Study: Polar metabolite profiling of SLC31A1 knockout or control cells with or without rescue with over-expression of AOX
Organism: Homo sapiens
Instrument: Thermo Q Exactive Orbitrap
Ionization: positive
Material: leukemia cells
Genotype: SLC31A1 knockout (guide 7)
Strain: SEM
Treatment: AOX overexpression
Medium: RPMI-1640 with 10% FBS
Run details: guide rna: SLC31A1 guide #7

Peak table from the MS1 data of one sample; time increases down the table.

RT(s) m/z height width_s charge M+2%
168 278.074 6.6e4 14 - -
168 341.042 5.0e4 20 - -
168 251.047 4.3e4 14 - -
168 128.051 4.2e4 11 - -
168 457.303 3.8e4 9 - -
168 180.066 3.7e4 12 - -
170 134.081 1.6e5 26 - -
170 273.060 1.5e5 21 - -
170 202.180 9.4e4 43 - -
170 268.129 8.1e4 42 - -
170 248.077 6.7e4 17 - -
170 86.060 6.2e4 57 - -
170 295.092 6.1e4 56 - -
170 355.113 5.3e4 32 - -
170 135.055 4.6e4 15 - -
170 252.106 4.0e4 11 - -
170 147.055 3.6e4 21 - -
171 142.123 9.1e4 37 - -
171 349.109 5.6e4 27 - -
171 216.050 5.2e4 21 - -
171 270.096 3.6e4 12 - -
173 188.128 1.2e5 30 - -
173 500.875 6.2e4 24 - -
173 174.112 5.6e4 51 - -
173 166.086 5.4e4 38 - -
173 90.055 4.7e4 45 - -
173 154.050 4.4e4 25 - -
173 504.888 4.0e4 9 - -
173 524.371 3.5e4 9 - -
174 170.117 2.5e5 30 - -
174 498.879 2.4e5 25 - -
174 200.055 2.3e5 23 - -
174 120.065 1.9e5 63 - -
174 172.097 9.4e4 41 - -
174 170.092 8.9e4 19 - -
174 271.092 8.8e4 30 - -
174 206.139 5.1e4 30 - -
174 274.092 4.9e4 23 - -
174 141.055 4.5e4 12 - -
174 357.087 4.4e4 6 - -
174 942.812 3.9e4 8 - -
176 104.071 3.6e5 66 - -
176 243.112 1.1e5 18 - -
176 198.076 1.1e5 30 - -
176 240.086 9.2e4 31 - -
176 215.139 7.0e4 33 - -
176 185.044 6.1e4 14 - -
176 253.082 5.8e4 31 - -
176 278.113 5.6e4 20 - -
176 124.112 5.2e4 15 - -
176 123.040 5.1e4 44 - -
177 297.107 1.8e5 51 - -
177 472.914 8.1e4 13 - -
177 484.900 7.5e4 27 - -
177 314.106 6.8e4 19 - -
179 218.102 1.9e5 24 - -
179 188.092 1.8e5 48 - -
179 192.087 1.8e5 19 - -
179 141.066 1.7e5 36 - -
179 239.102 1.1e5 28 - -
179 136.087 8.7e4 24 - -
179 340.112 8.1e4 47 - -
179 247.173 6.3e4 28 - -
179 188.055 5.7e4 41 - -
179 142.086 5.6e4 61 - -
179 662.018 5.6e4 15 - -
179 184.084 5.6e4 18 - -
179 243.134 4.8e4 12 - -
179 524.096 4.8e4 32 - -
179 79.029 4.7e4 35 - -
179 91.054 3.9e4 14 - -
180 910.845 3.1e5 18 1 39
180 170.045 1.0e5 41 - -
180 599.056 9.6e4 16 - -
180 259.128 6.5e4 27 - -
180 644.063 6.3e4 12 - -
180 267.097 6.1e4 42 - -
180 268.081 5.5e4 31 - -
180 926.819 5.5e4 12 - -
180 160.097 5.5e4 61 - -
180 116.071 5.3e4 63 - -
180 258.097 5.1e4 46 - -
182 271.045 3.2e5 24 1 -
182 303.070 1.9e5 19 - -
182 159.076 1.2e5 37 - -
182 895.849 9.1e4 15 - -
182 594.040 8.7e4 15 - -
182 211.071 7.8e4 46 - -
182 158.081 7.3e4 69 - -
182 154.086 6.2e4 49 - -
182 250.093 5.5e4 13 - -
182 185.128 4.1e4 18 - -
182 268.118 3.7e4 9 - -
182 255.207 3.5e4 14 - -
183 279.058 1.8e5 16 - -
183 229.154 9.4e4 52 - -
183 900.854 8.8e4 16 - -
183 469.906 6.2e4 18 - -
183 204.123 5.3e4 33 - -
183 227.066 5.0e4 19 - -
183 193.134 4.7e4 67 - -
183 96.044 4.7e4 38 - -
183 294.226 4.4e4 64 - -
185 162.076 3.3e5 19 - -
185 896.843 9.5e4 16 - -
185 128.071 8.1e4 49 - -
185 206.102 6.5e4 24 - -
185 167.093 5.9e4 16 - -
185 329.097 5.1e4 12 - -
185 97.076 4.8e4 19 - -
185 749.615 3.6e4 12 - -
186 905.889 2.8e5 19 1 42
186 894.845 2.4e5 15 - -
186 196.060 1.0e5 60 - -
186 532.015 9.2e4 15 - -
186 97.101 8.7e4 9 - -
186 147.076 7.6e4 15 - -
186 97.652 6.0e4 12 - -
186 309.126 4.0e4 10 - -
188 311.073 3.2e5 10 1 -
188 156.065 2.9e5 73 - -
188 548.010 1.1e5 19 - -
188 217.071 9.7e4 24 - -
188 483.907 8.9e4 25 - -
188 255.097 7.3e4 19 - -
188 460.069 5.7e4 13 - -
188 224.055 4.5e4 15 - -
188 313.175 4.3e4 34 - -
188 246.097 4.2e4 22 - -
189 185.083 2.2e5 19 - -
189 523.955 1.9e5 21 1 -
189 183.076 1.8e5 39 - -
189 327.118 7.6e4 36 - -
189 153.066 7.1e4 50 - -
189 84.044 6.4e4 36 - -
189 327.034 6.4e4 27 - -
189 200.092 6.3e4 68 - -
189 422.976 6.0e4 38 - -
189 252.109 5.7e4 16 - -
189 243.097 4.9e4 55 - -
189 175.148 4.0e4 22 - -
191 239.175 1.3e5 30 - -
191 208.108 9.8e4 18 - -
191 213.098 8.6e4 97 - -
191 444.378 8.1e4 99 - -
191 199.108 6.9e4 30 - -
191 113.107 6.8e4 88 - -
191 284.040 5.2e4 9 - -
191 278.145 4.8e4 21 - -
191 287.123 4.7e4 22 - -
191 373.123 4.5e4 24 - -
191 230.102 4.4e4 36 - -
191 138.079 4.4e4 7 - -
191 203.062 4.1e4 27 - -
191 347.143 4.1e4 13 - -
191 403.304 3.8e4 90 - -
191 266.113 3.1e4 9 - -
192 186.089 2.5e5 15 - -
192 245.065 2.3e5 21 - -
192 302.050 2.0e5 13 - -
192 232.118 8.4e4 31 - -
192 140.071 8.0e4 45 - -
192 385.048 6.7e4 19 - -
192 187.060 6.2e4 43 - -
192 312.114 4.9e4 83 - -
192 169.061 4.7e4 27 - -
192 154.073 4.2e4 25 - -
192 208.170 4.0e4 12 - -
192 736.571 4.0e4 16 - -
192 207.018 3.7e4 10 - -
194 846.896 2.9e5 12 1 40
194 126.055 1.6e5 46 - -
194 120.068 1.4e5 25 - -
194 165.066 6.4e4 33 - -
194 222.031 5.6e4 16 - -
194 90.091 5.2e4 70 - -
194 193.078 5.0e4 7 - -
194 336.109 4.6e4 40 - -
194 354.335 3.8e4 13 - -
195 381.019 7.8e4 12 - -
195 119.060 7.5e4 31 - -
195 185.024 7.0e4 18 - -
195 177.066 6.3e4 38 - -
195 796.577 3.9e4 25 - -
195 773.580 3.4e4 15 - -
196 411.943 1.0e5 74 - -
196 323.103 9.4e4 12 - -
196 487.004 6.5e4 44 - -
196 315.088 5.2e4 16 - -
196 442.911 3.9e4 12 - -
196 164.055 3.4e4 15 - -
198 152.071 3.2e5 16 - -
198 269.046 1.8e5 7 - -
198 214.091 1.1e5 124 - -
198 832.580 4.5e4 21 - -
198 146.118 4.4e4 19 - -
198 124.076 4.3e4 28 - -
198 905.588 3.8e4 10 - -
198 205.090 3.5e4 10 - -
199 134.060 7.6e4 18 - -
